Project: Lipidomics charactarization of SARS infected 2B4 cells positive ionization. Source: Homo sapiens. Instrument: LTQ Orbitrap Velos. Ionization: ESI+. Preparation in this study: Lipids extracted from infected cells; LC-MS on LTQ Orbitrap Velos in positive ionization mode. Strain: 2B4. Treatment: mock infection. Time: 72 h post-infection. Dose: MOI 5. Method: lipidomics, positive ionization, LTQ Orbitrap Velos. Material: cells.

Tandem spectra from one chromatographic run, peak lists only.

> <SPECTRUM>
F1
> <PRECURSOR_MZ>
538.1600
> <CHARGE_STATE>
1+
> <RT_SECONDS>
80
#ProductMz	INTENSITY %
301.058	100.0
299.061	83.5
149.045	67.1
417.034	60.4
281.051	48.6
283.048	48.4
300.062	35.6
521.917	30.3
346.973	29.4
282.051	25.3
460.952	25.0
167.055	23.4
522.915	23.1
151.042	18.4
361.025	13.2
221.084	10.4
415.034	9.3
344.975	9.2
520.021	9.0
416.034	8.8
343.016	8.2
345.977	7.5
150.043	6.9
223.065	6.8
169.051	6.6
478.960	5.3
239.093	5.1
241.093	4.7
509.096	4.5

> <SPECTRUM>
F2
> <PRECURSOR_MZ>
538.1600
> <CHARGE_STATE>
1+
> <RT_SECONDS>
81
#ProductMz	INTENSITY %
521.120	100.0
505.048	40.7
520.192	16.6
282.990	9.8
280.971	8.5
519.347	5.6

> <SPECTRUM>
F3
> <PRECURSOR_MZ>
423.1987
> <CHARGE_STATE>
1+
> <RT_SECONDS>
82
#ProductMz	INTENSITY %
405.115	100.0
406.105	24.3
379.083	9.6
363.220	7.6
388.025	7.4
404.479	7.1
387.134	6.8
415.304	4.7
381.106	4.7
267.282	4.3
367.260	4.3
395.168	4.1
401.031	4.1

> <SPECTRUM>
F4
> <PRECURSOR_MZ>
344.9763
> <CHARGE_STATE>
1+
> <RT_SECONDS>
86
#ProductMz	INTENSITY %
327.073	100.0
326.071	27.1
317.093	25.4
226.217	23.4
313.220	20.3
288.288	19.9
327.231	15.6
270.277	9.5
233.091	8.6
269.980	8.6
123.117	8.2
266.045	8.1
120.049	7.9
286.013	7.6
173.082	7.6
277.028	7.3
314.997	6.5
307.170	6.1
93.891	6.0

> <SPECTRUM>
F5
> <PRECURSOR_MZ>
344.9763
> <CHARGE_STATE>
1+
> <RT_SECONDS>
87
#ProductMz	INTENSITY %
327.120	100.0
326.113	18.1
328.084	13.7
328.945	12.3
315.068	5.0

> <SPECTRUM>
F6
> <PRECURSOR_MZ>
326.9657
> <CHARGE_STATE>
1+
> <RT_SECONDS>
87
#ProductMz	INTENSITY %
326.962	100.0
98.984	68.3
233.036	13.9
308.062	7.8
153.070	6.8
174.992	6.8
285.009	5.9
251.047	5.2
95.086	3.9
268.978	3.5
120.048	3.4
229.101	3.1
309.064	2.9

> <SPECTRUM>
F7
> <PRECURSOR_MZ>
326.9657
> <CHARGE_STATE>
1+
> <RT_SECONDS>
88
#ProductMz	INTENSITY %
250.975	100.0
309.184	21.1
174.889	10.0
267.255	5.2
133.124	5.1

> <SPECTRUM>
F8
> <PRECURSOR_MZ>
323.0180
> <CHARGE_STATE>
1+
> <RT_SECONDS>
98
#ProductMz	INTENSITY %
323.018	100.0
304.024	18.8
295.023	14.0
251.034	12.3
305.027	6.8
223.038	2.9
296.025	1.8
250.051	1.0
98.984	1.0
175.002	0.9
252.036	0.9

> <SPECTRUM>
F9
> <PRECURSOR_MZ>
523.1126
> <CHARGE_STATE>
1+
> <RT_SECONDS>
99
#ProductMz	INTENSITY %
108.044	100.0
523.108	21.1
412.043	11.9
505.101	10.7
184.073	9.9
504.091	4.4

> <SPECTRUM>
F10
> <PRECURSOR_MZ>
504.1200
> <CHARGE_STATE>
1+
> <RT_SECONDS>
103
#ProductMz	INTENSITY %
487.179	100.0
486.211	94.3
469.127	63.9
460.281	32.6
415.255	30.4
492.429	28.8
363.254	27.6
495.025	24.7
282.085	23.1
281.073	21.0
485.267	20.5
416.108	15.6
108.041	15.2
377.134	14.0
411.095	11.3
482.581	11.2
341.113	10.9
493.029	10.8
373.315	10.2
444.104	9.1
451.507	9.1
459.233	8.9
445.314	8.2
495.990	7.8
476.346	7.7
447.230	7.3
473.191	7.1
309.179	6.6
342.186	6.3
371.289	6.0
498.137	6.0
483.395	6.0
335.074	5.4
228.190	5.4
442.291	4.9
489.533	4.7

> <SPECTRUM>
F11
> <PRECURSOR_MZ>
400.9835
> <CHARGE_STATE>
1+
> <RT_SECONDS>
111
#ProductMz	INTENSITY %
201.024	100.0
329.088	97.7
383.167	67.9
255.118	24.6
386.016	23.3
311.125	20.4
300.164	18.2
384.163	12.6
299.156	11.9
382.257	9.6
199.140	8.4
301.145	7.7
365.236	6.6
129.029	6.3
183.144	5.8
327.112	5.4
357.123	5.1

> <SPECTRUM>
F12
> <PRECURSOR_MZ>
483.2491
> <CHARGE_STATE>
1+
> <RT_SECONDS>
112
#ProductMz	INTENSITY %
415.173	100.0
465.088	69.3
466.136	21.5
439.317	7.2
227.089	7.1
447.032	6.8
461.236	6.1
474.865	5.6
423.225	4.9
199.146	4.6
473.825	4.0

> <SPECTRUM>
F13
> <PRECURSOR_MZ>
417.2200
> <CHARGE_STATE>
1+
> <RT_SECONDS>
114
#ProductMz	INTENSITY %
399.188	100.0
119.021	93.6
120.092	63.0
400.226	38.6
381.130	33.9
401.030	27.1
297.177	19.8
296.143	17.0
121.100	15.8
373.190	11.1
357.069	8.9
329.021	7.7
389.324	7.5
371.150	7.1
127.074	5.0
279.077	5.0
358.198	4.8
303.154	4.8
247.102	4.4
281.077	4.3
411.159	4.2
247.941	4.0

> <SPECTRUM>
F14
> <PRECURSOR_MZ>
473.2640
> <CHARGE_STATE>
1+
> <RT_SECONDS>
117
#ProductMz	INTENSITY %
455.203	100.0
456.192	54.9
413.047	37.1
429.311	32.3
431.207	29.5
437.215	24.3
464.024	23.1
464.964	20.6
417.292	19.3
400.136	14.5
401.216	13.0
397.194	11.8
412.155	9.8
360.022	9.7
427.231	9.1
341.255	8.4
443.202	8.1
267.046	8.0
339.350	8.0
416.199	7.9
312.218	7.7
387.117	7.5
441.173	7.0
253.186	7.0
342.859	7.0
451.205	6.9
386.006	6.8
414.472	6.2
354.128	6.2
457.143	5.8
357.277	5.3
334.838	5.2
445.204	5.2
402.158	5.0
207.058	5.0
151.097	4.8

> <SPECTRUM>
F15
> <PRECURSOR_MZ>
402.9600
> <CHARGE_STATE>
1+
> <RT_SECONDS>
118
#ProductMz	INTENSITY %
385.182	100.0
386.087	63.5
283.230	48.3
384.321	42.4
387.970	38.0
201.106	24.4
386.977	18.8
330.203	13.6
202.132	13.2
359.293	9.3
342.299	9.2
360.208	8.8
270.251	8.7
331.259	8.1
329.195	7.1
265.237	6.7
326.083	6.4
324.985	6.2
372.203	6.2
393.919	5.9
375.191	5.4
343.185	5.4
344.041	5.3
282.186	5.1
378.928	4.6
391.251	4.6
361.311	4.6
271.295	4.5
235.263	4.5
312.093	4.5
380.696	4.5
229.156	4.3
263.018	4.3
317.234	4.2
316.162	4.2

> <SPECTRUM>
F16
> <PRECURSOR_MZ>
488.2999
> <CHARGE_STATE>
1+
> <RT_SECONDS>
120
#ProductMz	INTENSITY %
415.260	100.0
471.209	53.5
470.190	38.9
444.327	13.4
429.206	8.9
452.392	8.9
480.029	8.7
479.106	8.5
295.229	8.4
428.202	8.4
426.028	7.5
453.261	7.2
466.082	7.0
472.165	6.7
446.046	6.3
414.096	5.6
443.289	5.6
281.315	4.7
410.814	4.2
445.374	4.2
390.152	4.0

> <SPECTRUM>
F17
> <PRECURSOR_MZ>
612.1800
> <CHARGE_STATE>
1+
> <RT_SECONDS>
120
#ProductMz	INTENSITY %
357.067	100.0
355.069	65.6
356.070	35.7
285.009	34.7
221.085	27.1
287.006	23.7
299.062	19.5
149.045	15.6
301.058	14.7
239.094	14.0
286.010	13.2
281.050	11.7
420.991	10.7
223.081	10.1
417.032	9.2
241.092	8.2
91.057	7.6
283.046	7.4
402.982	7.1
240.097	6.3
400.988	4.9
375.075	4.8
540.338	4.4
151.042	4.2

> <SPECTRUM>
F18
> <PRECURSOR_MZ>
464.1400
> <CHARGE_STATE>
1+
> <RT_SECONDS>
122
#ProductMz	INTENSITY %
404.940	100.0
446.000	37.9
123.055	21.6
299.108	19.8
415.420	19.7
389.733	19.4
221.923	19.3
231.882	17.1
113.152	16.1

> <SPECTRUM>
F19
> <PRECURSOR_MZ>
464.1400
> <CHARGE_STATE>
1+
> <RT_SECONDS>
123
#ProductMz	INTENSITY %
447.123	100.0
446.066	73.9
454.986	12.0
458.263	8.7
429.190	7.4
404.080	7.1
420.313	5.9
393.100	5.0
453.249	4.6

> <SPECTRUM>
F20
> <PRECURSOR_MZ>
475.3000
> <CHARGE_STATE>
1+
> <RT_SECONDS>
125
#ProductMz	INTENSITY %
419.240	100.0
416.179	32.0
457.198	14.3
363.188	11.0
415.133	8.1
458.129	8.0
466.246	7.0
475.294	4.9
431.241	4.0

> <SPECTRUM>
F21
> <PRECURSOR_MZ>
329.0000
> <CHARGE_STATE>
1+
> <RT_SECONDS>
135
#ProductMz	INTENSITY %
252.956	100.0
250.935	52.2
311.160	44.0
174.929	12.1
310.300	9.3
176.968	5.4
312.216	5.4
229.169	4.6

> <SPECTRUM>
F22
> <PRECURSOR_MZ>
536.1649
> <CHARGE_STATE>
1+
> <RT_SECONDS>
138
#ProductMz	INTENSITY %
299.061	100.0
281.051	59.4
149.045	41.3
415.036	32.9
344.976	22.9
359.028	15.7
167.055	14.6
221.084	9.3
223.063	9.0
520.917	8.7
341.018	7.0
239.095	5.7

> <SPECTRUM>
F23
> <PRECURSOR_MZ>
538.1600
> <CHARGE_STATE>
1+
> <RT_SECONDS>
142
#ProductMz	INTENSITY %
301.059	100.0
299.061	83.7
149.045	68.3
417.034	54.9
283.048	52.0
281.051	51.2
300.062	35.6
521.917	31.6
346.974	29.7
522.915	27.0
167.055	23.5
282.051	23.2
460.948	22.2
361.024	19.6
151.042	14.5
343.015	10.0
221.084	9.9
344.977	9.3
150.044	8.9
359.029	8.8
478.961	7.8
416.038	7.6
415.035	7.5
360.028	7.3
520.024	7.1
239.093	6.6
223.069	6.5
223.075	6.5
345.976	5.9
502.055	5.8
328.965	5.3
461.944	4.5
509.103	4.3

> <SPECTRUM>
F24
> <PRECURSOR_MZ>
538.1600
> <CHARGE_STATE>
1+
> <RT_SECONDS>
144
#ProductMz	INTENSITY %
521.072	100.0
505.079	39.8
520.172	19.2
282.997	11.6
280.970	7.3
521.714	7.3
281.967	5.6
519.244	4.9

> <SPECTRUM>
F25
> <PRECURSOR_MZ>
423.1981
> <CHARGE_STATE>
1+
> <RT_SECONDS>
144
#ProductMz	INTENSITY %
423.198	100.0
387.040	3.5
345.975	1.9
347.953	1.8
405.047	1.3
225.196	1.3
404.958	0.8
95.866	0.7
320.283	0.6
134.022	0.6

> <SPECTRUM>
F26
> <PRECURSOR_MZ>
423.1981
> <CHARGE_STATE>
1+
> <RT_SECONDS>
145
#ProductMz	INTENSITY %
405.027	100.0
406.112	27.5
414.197	11.2
387.027	8.5
414.823	8.4
363.282	6.2
388.068	4.2

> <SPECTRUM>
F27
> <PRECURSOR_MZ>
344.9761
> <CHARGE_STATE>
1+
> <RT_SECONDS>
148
#ProductMz	INTENSITY %
327.072	100.0
326.072	36.3
317.092	24.2
313.220	20.1
120.967	14.8
288.289	13.9
327.212	13.6
269.979	12.8
327.988	9.9
327.147	7.7
338.717	7.5
252.752	6.8
268.978	6.7
175.006	6.5
308.781	6.1
155.071	5.7

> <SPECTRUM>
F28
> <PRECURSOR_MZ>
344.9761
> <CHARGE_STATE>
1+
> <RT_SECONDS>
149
#ProductMz	INTENSITY %
327.138	100.0
326.173	11.2
329.021	10.2
328.091	9.5

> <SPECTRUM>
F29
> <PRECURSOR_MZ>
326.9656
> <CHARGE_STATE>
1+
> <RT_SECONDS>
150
#ProductMz	INTENSITY %
326.963	100.0
98.984	68.6
233.036	12.2
308.062	8.4
285.009	7.0
174.992	6.0
153.070	5.6
251.047	4.7
309.067	2.8

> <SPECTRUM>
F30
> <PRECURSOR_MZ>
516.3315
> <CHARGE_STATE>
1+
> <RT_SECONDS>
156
#ProductMz	INTENSITY %
499.196	100.0
498.128	68.6
472.217	30.9
480.778	24.6
473.115	12.1
456.081	10.4
460.306	9.9
488.377	9.5
373.231	9.0
431.478	8.9
454.364	8.7
382.165	8.1
493.378	7.5
502.488	7.2
481.519	6.3
508.218	5.4
441.752	5.2
415.253	5.0
457.129	4.9
402.132	4.9
241.128	4.7
510.684	4.6
453.409	4.6
494.258	4.3

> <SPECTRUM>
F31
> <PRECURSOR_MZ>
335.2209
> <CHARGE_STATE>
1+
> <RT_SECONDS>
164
#ProductMz	INTENSITY %
335.218	100.0
95.085	8.2
149.023	5.9
281.077	5.1
299.123	4.8
144.891	4.4
316.335	4.2
246.910	4.2

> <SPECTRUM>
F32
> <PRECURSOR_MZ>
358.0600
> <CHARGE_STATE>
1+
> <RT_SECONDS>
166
#ProductMz	INTENSITY %
340.188	100.0
341.175	95.7
191.075	72.2
321.898	12.0
348.971	10.9
314.152	9.9
316.277	8.3
298.269	8.2
269.291	8.2
339.394	7.5
315.217	6.8
226.162	6.5
323.226	5.9
304.930	5.7
281.200	5.2
270.086	4.7
296.235	4.7
287.181	4.5
161.045	4.1

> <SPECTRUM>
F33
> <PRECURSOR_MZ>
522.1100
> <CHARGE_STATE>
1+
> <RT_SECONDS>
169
#ProductMz	INTENSITY %
505.152	100.0
504.219	54.5
503.221	25.2
184.107	7.6
478.170	6.9
513.458	5.3
512.723	4.8
506.382	4.8

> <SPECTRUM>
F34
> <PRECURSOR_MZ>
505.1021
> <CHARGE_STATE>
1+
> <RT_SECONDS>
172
#ProductMz	INTENSITY %
487.260	100.0
488.246	50.8
283.065	31.7
496.249	30.9
108.074	28.8
417.087	21.9
486.494	20.7
461.197	20.3
469.234	18.1
281.201	14.0
341.094	13.6
470.357	13.2
445.094	13.1
444.109	11.8
493.816	8.9
449.401	8.8
407.266	8.7
415.308	8.5
489.243	8.2
412.103	8.0
431.308	7.4
411.128	7.1
364.297	6.5
377.167	6.4
460.404	6.4
418.201	5.9
443.176	5.5
477.111	5.2
338.305	5.0
458.954	4.7
282.044	4.6
379.280	4.6
123.033	4.3
149.023	4.3
474.179	4.2
497.379	4.2

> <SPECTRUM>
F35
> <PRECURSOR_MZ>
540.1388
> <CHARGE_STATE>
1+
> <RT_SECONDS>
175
#ProductMz	INTENSITY %
523.136	100.0
522.082	93.3
507.054	25.7
521.476	14.6
531.127	12.5
532.080	7.3
524.138	6.8
496.105	6.7
283.072	6.4
505.293	4.1
480.084	4.1

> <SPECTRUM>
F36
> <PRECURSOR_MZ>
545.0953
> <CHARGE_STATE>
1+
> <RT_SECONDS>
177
#ProductMz	INTENSITY %
527.260	100.0
528.248	75.6
501.220	33.3
535.842	18.7
485.329	18.2
526.407	18.0
529.097	15.6
536.696	13.0
503.066	11.7
447.380	10.9
502.136	10.7
521.262	10.1
488.884	9.3
510.258	8.8
515.108	8.5
483.411	7.6
523.220	7.3
507.986	6.7
399.386	6.6
272.170	5.3
351.126	5.2
509.230	5.0
497.578	5.0
522.156	5.0
468.305	4.9
343.322	4.6
530.137	4.5
466.222	4.3
183.990	4.3
537.374	4.3
370.301	4.2
436.072	4.1
487.268	4.1
484.494	4.1

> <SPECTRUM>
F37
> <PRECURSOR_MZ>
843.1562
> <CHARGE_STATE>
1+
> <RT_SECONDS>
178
#ProductMz	INTENSITY %
412.044	100.0
411.060	73.4
808.118	37.3

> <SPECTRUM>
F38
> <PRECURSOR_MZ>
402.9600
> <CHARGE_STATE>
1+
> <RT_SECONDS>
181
#ProductMz	INTENSITY %
385.163	100.0
386.080	83.1
387.951	59.1
359.221	23.1
384.341	22.2
283.299	20.3
331.233	19.2
367.233	18.4
387.036	18.0
361.167	16.3
347.111	14.9
284.216	13.1
201.207	12.1
312.996	9.4
330.265	8.6
256.183	8.3
343.207	7.9
357.273	7.5
202.159	7.1
325.119	6.5
375.166	6.5
342.127	6.2
301.229	5.9
394.366	5.9
265.141	5.6
383.449	5.3
355.125	5.2
270.278	4.9
326.108	4.9
362.044	4.5
393.431	4.5
300.205	4.4
358.269	4.4
219.906	4.3
235.213	4.3
329.213	4.0

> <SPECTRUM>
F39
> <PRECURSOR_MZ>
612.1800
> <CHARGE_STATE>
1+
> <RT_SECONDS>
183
#ProductMz	INTENSITY %
357.067	100.0
355.069	63.0
356.070	39.7
285.009	38.0
287.006	33.1
221.084	32.8
149.044	20.1
299.061	19.5
200.094	19.2
301.057	18.5
286.010	17.8
239.095	16.0
281.050	14.0
420.990	10.3
241.092	9.7
223.080	8.1
300.061	8.1
417.031	7.6
222.084	7.0
346.972	6.9
91.057	6.6
402.978	6.5
167.054	6.4
283.048	6.2
595.929	5.5
419.998	4.0

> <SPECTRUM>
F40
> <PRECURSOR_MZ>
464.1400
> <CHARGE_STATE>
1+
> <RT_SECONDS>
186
#ProductMz	INTENSITY %
447.154	100.0
446.184	56.0
455.153	17.5
403.955	11.9
455.981	8.4
420.338	5.8
429.126	5.4
339.304	4.8
427.842	4.6
